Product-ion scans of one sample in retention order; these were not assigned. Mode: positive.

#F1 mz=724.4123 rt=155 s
724.4094 100
661.2957 24
612.5181 1
595.4939 4
589.3307 4
577.4778 6
559.4739 2
435.3466 1
279.2329 1
88.1132 22

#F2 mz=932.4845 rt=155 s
932.4752 9
724.4105 100
661.2915 13
654.3312 42
637.3052 54
581.2412 4
577.4840 3

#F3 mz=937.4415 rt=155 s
937.4384 81
932.4830 11
724.4088 89
661.2923 8
659.2861 68
654.3318 55
637.3042 100
581.2416 11
577.4869 3
301.1409 36

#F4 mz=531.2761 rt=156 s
531.2732 100
411.1797 7
408.3686 12
397.1977 11
391.3411 19
307.1169 6
263.1272 9
195.1217 21
133.0645 15
119.0851 59

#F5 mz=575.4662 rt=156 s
575.4651 18
557.4550 10
538.3863 40
531.2752 100
411.1776 6
408.3691 5
397.2001 7
391.3423 6
263.1264 7
184.0713 18

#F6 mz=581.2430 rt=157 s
581.2426 100
575.4699 17
557.4562 7
538.3882 20
531.2746 49
525.1813 17
393.0871 5
337.0240 7
263.1277 3
184.0724 5

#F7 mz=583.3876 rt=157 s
583.3849 50
581.2418 86
575.4717 8
557.4537 5
538.3881 12
531.2719 31
525.1807 19
393.0864 6
337.0255 9
219.1732 100

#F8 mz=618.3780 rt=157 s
618.3732 28
597.4453 100
583.3843 38
583.2556 6
581.2415 40
579.4929 10
531.2740 11
525.1701 7
219.1733 43
88.1127 11

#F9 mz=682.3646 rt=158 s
682.3615 27
675.2599 37
660.2913 100
637.3044 3
618.4785 5
581.2476 2

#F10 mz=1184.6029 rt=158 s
1184.6034 54
738.4167 46
710.3919 9
682.3591 8
675.2628 5
660.2869 15
637.3030 21
581.2403 6
548.3001 14
531.2728 100

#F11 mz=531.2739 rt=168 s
531.2765 100
510.3934 39
411.1809 7
397.2004 11
358.2953 5
307.1166 5
263.1279 10
149.0237 3
133.0647 13
119.0858 61

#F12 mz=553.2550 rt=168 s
553.2573 100
538.3895 64
531.2743 35
520.3779 6
510.3948 7
419.1812 3
411.1799 2
397.2057 3
263.1284 2
184.0727 14

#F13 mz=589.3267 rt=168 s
589.3311 93
553.2587 100
538.3890 35
531.2735 18
520.3795 2
510.3937 3
419.1852 5
59.0628 43

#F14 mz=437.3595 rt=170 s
437.3611 100
422.3862 14
422.3214 6
422.2524 5
405.3573 15
395.1415 13
377.1283 10
319.2849 26
297.0655 9
271.0846 4

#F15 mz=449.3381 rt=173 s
442.3431 80
425.3078 100
412.2896 49
395.2665 62
384.3029 37
367.2728 63
354.2501 31
337.2241 43
175.1319 44
59.0632 96

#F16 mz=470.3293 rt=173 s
470.3355 9
466.3310 100
449.3593 14
448.3195 12
442.3363 7
425.3146 13
412.2926 7
367.2715 12
312.3265 16
294.3140 36

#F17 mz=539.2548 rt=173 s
539.2584 51
483.1959 13
470.3329 15
466.3273 100
448.3098 7
312.3239 11
294.3177 26
231.0786 7
175.0163 7
159.0789 41

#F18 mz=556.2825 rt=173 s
556.2857 4
539.4006 6
539.2553 100
483.1949 10
466.3309 22
448.3244 4
294.3145 7
231.0773 7
175.0147 6
159.0796 34

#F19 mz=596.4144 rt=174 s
561.4863 10
556.4487 8
556.2836 8
539.3973 5
539.2559 100
483.1892 8
466.3289 16
231.0759 6
175.0158 5
159.0795 21

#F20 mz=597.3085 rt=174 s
597.3087 100
579.4967 6
561.4911 17
556.2940 6
543.4734 6
539.2566 77
483.1941 8
466.3306 9
403.3575 6
59.0620 23

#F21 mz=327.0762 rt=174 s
327.0770 100
317.1815 26
317.1205 48
310.2430 24
299.2588 29
250.9967 11
235.1691 91
179.1040 14
153.0683 14
98.9848 26

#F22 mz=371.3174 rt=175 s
371.3229 34
357.1464 11
339.2935 20
337.2109 62
327.1767 12
327.0797 62
310.2218 10
265.2455 14
235.1640 13
59.0625 100

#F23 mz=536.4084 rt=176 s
536.4064 91
440.3218 73
440.3036 33
440.2863 82
382.3162 30
382.2769 33
382.2401 31
357.2992 100
339.2873 49
265.2531 68

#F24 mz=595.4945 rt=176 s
595.4962 31
560.4835 38
536.4333 39
536.4036 100
440.3206 35
440.2894 63
382.2733 48
357.3083 21
339.2886 30
265.2487 22

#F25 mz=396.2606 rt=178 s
396.2593 11
391.2855 17
301.1400 77
279.1608 6
167.0331 14
149.0223 100
101.0590 6

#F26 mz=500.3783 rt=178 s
500.3759 21
483.3558 15
396.3033 7
396.2561 17
391.2822 32
301.1407 100
279.1595 13
175.1331 8
167.0318 12
149.0227 73

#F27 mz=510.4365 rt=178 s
510.4331 19
500.3835 38
493.4191 10
493.4014 13
483.3598 13
396.2574 29
391.2868 20
301.1405 100
279.1599 15
149.0228 31

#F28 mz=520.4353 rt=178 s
510.4420 39
510.3778 21
510.3453 22
503.4117 30
500.3841 38
493.4137 42
483.3494 33
396.2555 22
391.2838 33
301.1396 100

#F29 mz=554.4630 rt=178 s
554.4573 47
537.4446 31
520.4099 44
520.3231 31
510.4453 61
510.4195 33
503.4172 67
500.3622 31
493.4047 41
301.1439 100

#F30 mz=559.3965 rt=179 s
554.4588 11
554.2543 100
520.4329 5
510.4391 11
503.4132 9
500.3762 7
493.4176 5
391.2885 6
301.1389 9
59.0621 5

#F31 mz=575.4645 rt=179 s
575.4644 25
559.4744 18
559.4045 29
557.4604 12
554.4653 23
554.2607 100
503.4060 10
433.1543 13
279.1600 9
149.0225 9

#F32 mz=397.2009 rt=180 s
397.1974 27
335.2920 10
335.1216 56
313.1572 10
313.1275 21
284.2949 100
273.1624 61
205.0848 18
149.0213 58
119.0859 47

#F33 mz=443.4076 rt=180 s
426.3178 12
413.3217 22
413.2715 100
407.3833 13
397.3017 12
335.1278 29
284.2964 36
273.1669 22
205.0850 9
149.0239 11

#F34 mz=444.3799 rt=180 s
427.3808 15
413.3340 10
413.2635 100
407.3860 16
397.3030 17
397.1961 14
335.1261 32
284.2966 37
273.1663 12
59.0622 53

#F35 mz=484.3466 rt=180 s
484.3455 61
444.3781 42
443.3398 24
443.3101 25
413.3116 20
413.2856 28
413.2611 100
335.1328 22
301.1444 23
284.2919 36

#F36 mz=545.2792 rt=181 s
545.2816 11
531.2747 100
435.1699 28
411.1809 6
397.2025 10
263.1279 9
229.0025 10
183.0400 5
133.0652 4
119.0853 8

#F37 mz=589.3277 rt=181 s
589.3274 100
579.5005 4
545.4191 7
545.2789 6
531.2729 50
435.1709 21
301.1385 45
263.1295 4
229.0054 5
59.0626 60

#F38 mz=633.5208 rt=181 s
610.4296 100
589.3291 62
557.3838 26
531.2774 21
482.3752 11
441.3738 7
435.1701 9
417.3727 85
301.1400 11
151.0741 36

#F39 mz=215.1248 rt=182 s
215.1223 100
172.9926 34
154.9792 20
149.9768 38
131.9612 25
131.0816 16
123.0790 17
113.9510 15
89.0350 8
84.0813 10

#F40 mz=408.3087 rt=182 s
402.3657 45
402.3409 16
391.3327 9
385.3267 10
358.3666 100
341.1011 33
340.3586 14
195.1222 22
174.1458 12
149.0229 38

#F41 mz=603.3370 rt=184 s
597.5137 12
597.4504 75
597.3719 5
579.4941 12
562.5139 7
562.4799 16
562.4244 88
553.4088 7
553.2537 100
299.2588 8

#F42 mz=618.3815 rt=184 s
615.4559 57
615.3907 93
603.5065 45
597.4532 70
580.4948 41
562.4894 54
562.4222 100
553.2576 100
300.2632 38
299.2570 38

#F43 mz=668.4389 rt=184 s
668.4359 32
618.4816 100
615.4520 46
615.3871 43
597.4464 49
580.5003 33
562.4280 71
553.2583 80
300.2590 27
299.2562 25

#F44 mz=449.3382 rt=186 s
449.3402 74
442.3399 90
440.3179 13
440.2874 19
425.3124 97
367.2804 48
345.3007 45
327.2892 67
175.1307 15
59.0625 100

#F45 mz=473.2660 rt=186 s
473.2630 58
449.3429 100
449.2769 24
442.3351 77
440.2785 18
425.3111 56
367.2819 63
345.3024 26
327.2882 37
59.0629 43

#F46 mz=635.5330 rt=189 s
624.4520 60
607.4229 11
597.5106 4
579.4954 6
561.4933 3
431.3896 100
373.2259 4
329.2430 13
165.0905 18
59.0621 4

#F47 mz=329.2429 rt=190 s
329.2404 65
327.2897 100
327.2386 4
327.1793 3
327.0791 11
302.2993 3
302.1433 21
301.1384 72
271.2618 4

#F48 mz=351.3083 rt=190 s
351.3096 100
335.2126 1
335.1268 8
329.2419 12
329.1932 1
327.2908 14
327.0802 1
302.1417 3
301.1396 8
277.2720 2

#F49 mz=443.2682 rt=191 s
443.2679 18
383.2454 6
359.2468 9
351.3090 100
341.2373 30
335.1249 6
329.2445 6
327.2913 7
327.2223 8
323.2273 7

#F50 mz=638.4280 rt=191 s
638.4278 17
602.4865 8
602.3569 100
552.4020 12
384.1929 5
301.1395 2
219.1747 5
166.0229 3
59.0620 6

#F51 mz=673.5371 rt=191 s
673.5353 57
638.4250 30
638.3130 3
602.4806 7
602.3594 100
552.4005 13
389.2607 5
384.1914 3
367.2818 16
329.2431 95

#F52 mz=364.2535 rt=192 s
359.2484 50
347.3085 26
341.3097 9
341.2353 100
341.1473 18
341.1002 13
329.2964 67
323.2238 18
255.2551 9
151.0970 8

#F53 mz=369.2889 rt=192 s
369.2881 100
364.3311 4
359.2464 23
347.3099 15
341.2378 55
341.0954 7
329.2986 27
327.2901 5
323.2264 8
255.2633 4

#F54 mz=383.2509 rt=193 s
383.2543 22
369.2887 98
364.3286 4
359.2445 34
347.3099 9
341.2364 100
341.0962 4
329.2947 14
323.2262 17
301.1423 5

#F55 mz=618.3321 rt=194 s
618.3299 100
599.4637 43
599.4079 6
597.4019 8
339.2482 1
337.2361 4
221.1810 1
220.1753 3
219.1746 5

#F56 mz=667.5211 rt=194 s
667.5172 7
619.4924 100
619.3313 16
618.4680 2
618.3301 15
617.4775 5
607.4965 10
599.4715 3
341.2342 7
339.2506 12

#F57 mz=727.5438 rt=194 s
727.5412 4
667.5182 42
619.4911 100
619.3340 13
618.3306 12
607.4924 32
443.2658 6
359.2469 8
341.2334 23
339.2510 7

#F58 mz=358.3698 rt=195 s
358.3656 100
345.2880 8
345.2190 6
345.1843 10
345.1177 6
341.0952 28
328.0829 9
327.2896 23
266.1717 23
231.1587 14

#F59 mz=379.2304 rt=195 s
362.3311 7
358.3690 47
345.3018 46
341.0976 12
328.0792 7
327.2893 100
277.2281 4
271.2693 4
266.1708 5
253.2516 25

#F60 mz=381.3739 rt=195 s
379.2770 11
362.3371 8
362.3105 10
358.3695 44
345.3010 57
341.0930 8
327.2928 100
309.2437 6
253.2532 20
250.0826 8

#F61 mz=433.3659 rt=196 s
381.2994 95
381.1900 8
362.3357 15
358.3668 48
345.3050 64
341.2402 11
341.0918 12
327.2887 100
253.2496 25
119.0867 8

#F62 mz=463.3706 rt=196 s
451.3771 100
451.3134 8
433.3657 18
433.2710 10
415.3573 7
381.3001 36
362.3224 11
358.3647 18
345.2975 22
327.2912 22

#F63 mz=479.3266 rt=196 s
479.3207 22
463.3724 46
451.3785 100
433.3639 23
381.3011 47
358.3647 24
345.2966 25
327.2901 38
88.1131 24
59.0617 20

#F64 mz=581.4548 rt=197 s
581.4587 19
574.4570 24
574.3830 37
545.3809 100
515.3176 13
451.3763 11
279.1587 58
205.0860 26
149.0223 38
59.0626 10

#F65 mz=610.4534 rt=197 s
581.4754 15
581.4375 17
574.4612 27
574.3810 54
545.3817 100
515.3184 22
302.1434 11
279.1608 44
205.0843 20
149.0238 15

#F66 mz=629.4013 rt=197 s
581.4559 32
574.4665 16
574.4402 12
574.3918 53
557.4523 14
552.3979 15
545.3810 100
515.3110 22
451.3720 11
279.1569 46

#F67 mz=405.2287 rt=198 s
405.2314 100
387.3329 4
382.2625 6
364.2484 7
363.2210 5
359.2465 27
341.2382 83
323.2234 9
237.2325 6
59.0620 6

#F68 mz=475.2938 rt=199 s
475.2938 100
419.2459 13
405.4193 52
405.3499 41
405.2292 39
363.1764 24
359.2467 9
341.2372 24
307.1133 9
59.0622 10

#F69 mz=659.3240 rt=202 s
654.3383 14
637.3225 100
581.2741 11
525.2069 3
353.1883 4

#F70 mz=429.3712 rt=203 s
388.3398 6
388.2323 9
371.3190 100
371.2135 6
371.1930 13
284.2913 18
259.1875 25
241.1778 13
147.0644 14
59.0624 16

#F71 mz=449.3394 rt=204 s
449.3372 28
429.2367 4
371.3145 14
259.1929 3
59.0625 100

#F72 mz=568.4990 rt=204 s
533.4529 8
515.4568 8
497.4488 8
492.4084 23
475.2975 14
449.3381 100
429.3740 9
429.2487 13
419.2364 12
371.3189 32

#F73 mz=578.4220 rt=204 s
578.4189 17
568.4944 12
560.4877 8
533.4498 24
515.4488 15
449.3393 100
449.1504 9
371.3184 22
363.1717 10
279.2335 11

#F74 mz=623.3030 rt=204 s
623.2997 100
578.5034 22
578.4263 27
568.4915 19
560.4682 23
533.4688 38
449.3367 100
429.2264 20
371.3197 37
59.0615 36

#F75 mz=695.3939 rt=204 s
623.3001 91
580.5549 27
580.5278 40
578.4914 25
578.4158 32
560.4752 22
533.4557 23
449.3395 100
371.3163 23
59.0621 91

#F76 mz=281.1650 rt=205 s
281.1647 9
207.0911 14
206.0897 4
205.0875 4
151.0275 100
150.0257 82
149.0239 55
123.0303 3
122.0314 6
121.0270 6

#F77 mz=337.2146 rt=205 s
337.2162 8
281.1621 5
261.1130 2
207.0903 6
205.0853 2
151.0277 39
150.0258 31
149.0216 22
59.0618 100

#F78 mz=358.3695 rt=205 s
358.3671 100
341.3087 6
341.0942 22
337.2409 6
337.2156 32
281.1655 20
207.0879 14
151.0278 54
150.0234 47
149.0212 30

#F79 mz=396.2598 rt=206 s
396.2601 11
394.3027 13
394.2451 5
391.2856 31
279.1588 8
195.1240 4
167.0303 4
151.0262 4
149.0224 100
101.0582 5

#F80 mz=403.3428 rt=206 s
396.2592 41
394.3068 25
394.2768 9
391.2810 81
385.3327 79
377.3238 13
351.2323 9
279.1537 14
167.0323 11
149.0205 100

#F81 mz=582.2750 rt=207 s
565.2465 25
509.1857 13
478.3888 62
478.3499 4
461.3895 3
451.3672 3
451.3387 4
425.3275 21
413.2654 100
223.0471 5

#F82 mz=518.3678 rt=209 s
518.3689 43
514.4149 65
497.3912 29
413.2574 13
381.2991 71
365.3406 13
365.1385 18
301.1413 100
171.0302 16
159.0656 81

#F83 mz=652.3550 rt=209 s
652.3563 29
518.4042 16
518.3638 65
514.4163 49
497.3817 16
441.3280 33
381.3025 100
365.2606 15
301.1401 78
159.0654 71

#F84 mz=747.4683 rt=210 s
747.4708 45
674.3824 55
652.4357 52
652.3513 83
618.3175 77
518.3687 87
514.4128 51
441.3276 56
381.2990 100
301.1403 69

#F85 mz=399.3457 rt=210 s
366.3682 16
366.3047 29
366.2665 80
366.2145 20
324.3151 17
324.2425 100
307.2147 20
279.0932 36
175.0166 18
146.0663 19

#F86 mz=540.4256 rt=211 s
540.4257 58
531.2802 100
523.4060 41
399.2559 18
366.2685 31
324.2342 38
271.1179 21
253.1054 34
191.1050 34
165.0901 20

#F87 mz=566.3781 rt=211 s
566.3784 21
548.4669 18
540.4261 56
531.4365 33
531.2737 100
523.4007 44
397.1983 19
366.2647 20
271.1168 27
191.1055 16

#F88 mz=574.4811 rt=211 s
574.4863 35
557.4593 36
540.4288 32
531.4400 31
531.2775 85
523.4047 43
279.2364 24
279.1580 100
205.0854 58
149.0229 77

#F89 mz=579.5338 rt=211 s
574.4899 19
574.4615 22
557.4554 33
540.4208 27
531.2721 46
301.1399 100
279.1591 58
277.2153 13
205.0871 31
149.0221 32

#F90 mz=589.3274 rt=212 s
589.3289 66
579.5148 15
579.4381 34
574.4734 19
540.4212 14
539.4551 14
531.2741 27
301.1416 100
279.1591 35
59.0626 33

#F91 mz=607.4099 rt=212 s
607.4084 21
589.4794 14
589.3274 100
579.4419 32
579.2883 15
557.4677 20
540.4387 17
531.2751 22
301.1404 83
279.1588 19

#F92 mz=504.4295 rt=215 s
504.4297 32
469.3571 18
446.3777 30
428.3644 61
383.3326 100
365.3390 5
313.2749 6
301.1417 26
165.0905 6
149.0233 5

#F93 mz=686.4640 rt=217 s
556.4326 38
539.4031 3
521.3930 4
391.2838 100
371.2277 5
279.1589 39
205.0847 10
177.0914 3
167.0327 11
149.0221 39

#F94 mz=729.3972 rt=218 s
729.3978 90
686.5418 8
686.4690 10
556.4285 14
391.2846 100
279.1577 31
205.0862 7
167.0328 6
149.0225 17
59.0627 6

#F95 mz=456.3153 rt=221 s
456.3105 25
421.2586 9
415.2744 15
407.3596 19
376.3298 35
359.3197 38
341.3090 100
267.2745 31
249.2682 11
127.0744 19

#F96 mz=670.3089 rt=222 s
670.3107 22
653.2819 100
597.2224 23
550.4265 2
541.1559 10
538.4217 49
533.4566 3
329.0978 2

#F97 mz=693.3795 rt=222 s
693.3770 46
670.3127 17
653.2849 100
597.2208 28
541.1551 10
538.4235 17
415.2758 5
414.2704 4
59.0626 5

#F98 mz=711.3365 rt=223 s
711.3323 56
693.3835 91
670.3114 20
653.2834 100
597.2172 27
541.1508 10
538.4219 19
415.2750 10
414.2738 13
59.0621 9

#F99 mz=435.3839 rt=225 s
430.2475 24
413.3669 22
401.3423 100
401.2161 22
395.3883 76
383.3331 19
377.3811 32
359.3725 13
338.3454 14
312.3318 10

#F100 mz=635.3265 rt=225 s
635.3264 100
579.2523 12
435.3729 72
435.3338 11
435.2905 9
413.3547 9
401.3418 52
395.3880 37
383.3364 11
377.3755 19

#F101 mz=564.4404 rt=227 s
564.4388 95
478.3878 100
449.3373 36
184.0738 5
104.1070 2

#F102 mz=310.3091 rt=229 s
310.3110 100
293.1939 40
275.1392 2
265.1852 3
159.1000 2
159.0653 2
149.0234 3
131.0703 2
101.0597 11
59.0514 4

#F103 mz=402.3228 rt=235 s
402.3229 100
385.3239 14
385.2999 22
367.3212 5
311.2986 58
311.2447 14
311.1930 14
301.1407 5
294.2058 18
239.2360 11

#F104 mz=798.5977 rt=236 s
780.5562 76
402.3246 7
391.2846 100
279.1593 10
261.1469 2
184.0728 22
167.0333 7
149.0226 20

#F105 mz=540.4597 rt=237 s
523.3992 38
312.3255 100
271.1172 18
253.1068 14
235.0963 7
211.0963 6
209.1170 3
207.1012 3
191.1067 19
165.0908 9

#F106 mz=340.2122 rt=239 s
340.2129 36
338.3425 100
338.2248 10
321.3142 12
303.3057 8
296.3315 3
163.1479 3
149.1343 4
135.1155 4
128.0529 22

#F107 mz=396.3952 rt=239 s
340.3972 7
340.3458 4
340.2130 65
338.3434 100
338.2278 5
321.3174 13
303.3029 7
128.0533 12
101.0611 7
59.0617 35

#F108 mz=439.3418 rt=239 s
430.3892 100
430.2450 5
413.3614 5
396.4055 4
396.2577 8
340.2154 16
338.3429 24
321.3101 4
297.2787 21
174.1481 11

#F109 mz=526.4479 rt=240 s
526.4511 19
497.3922 35
497.3467 14
439.3462 57
430.3899 100
415.2744 19
351.3316 27
340.2130 19
338.3439 30
88.1119 28

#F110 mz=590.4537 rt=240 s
590.4521 100
581.4554 43
526.4384 5
497.3976 3
439.3397 5
430.3896 15
415.2787 3
351.3288 4
302.1491 3
184.0727 4

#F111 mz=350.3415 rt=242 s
350.3418 100
333.2990 6
324.3259 83
324.2370 14
324.2126 5
324.1957 10
307.2126 13
307.1775 4
289.2017 11
151.0939 5

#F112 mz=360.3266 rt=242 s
360.3249 64
350.3421 100
343.1530 6
333.3027 6
324.3263 32
324.2320 6
324.1991 4
301.1403 8
163.0753 67
105.0336 3

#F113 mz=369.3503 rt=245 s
369.3510 19
352.2445 6
326.3421 100
326.2521 5
309.2277 36
256.2639 11
175.1303 2

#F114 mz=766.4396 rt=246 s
766.4399 100
761.4858 37
744.4597 3
688.3974 1
548.2703 2
370.1735 1
330.1056 1
219.1740 14

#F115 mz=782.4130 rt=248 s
782.4169 100
571.4735 2
571.3971 81
571.2641 2
566.4755 9
554.4844 2
413.2654 7
371.3153 5
369.3524 14
184.0729 3

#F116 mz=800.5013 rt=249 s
800.5078 29
782.5710 39
782.4120 100
571.3986 26
566.4724 4
393.2919 5
392.2889 10
391.2856 6
369.3522 4
184.0729 11

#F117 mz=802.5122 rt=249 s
802.5159 100
800.5798 30
800.5057 43
782.5728 60
782.4189 62
571.4000 16
393.2898 7
392.2907 12
184.0730 12
59.0626 7

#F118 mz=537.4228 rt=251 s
477.3325 9
439.4096 11
439.3788 22
439.3221 100
439.2713 16
439.2493 14
439.2194 24
416.2975 9
398.3034 13
59.0633 33

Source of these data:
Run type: pooled QC
Method: QTOF positive mode
Project: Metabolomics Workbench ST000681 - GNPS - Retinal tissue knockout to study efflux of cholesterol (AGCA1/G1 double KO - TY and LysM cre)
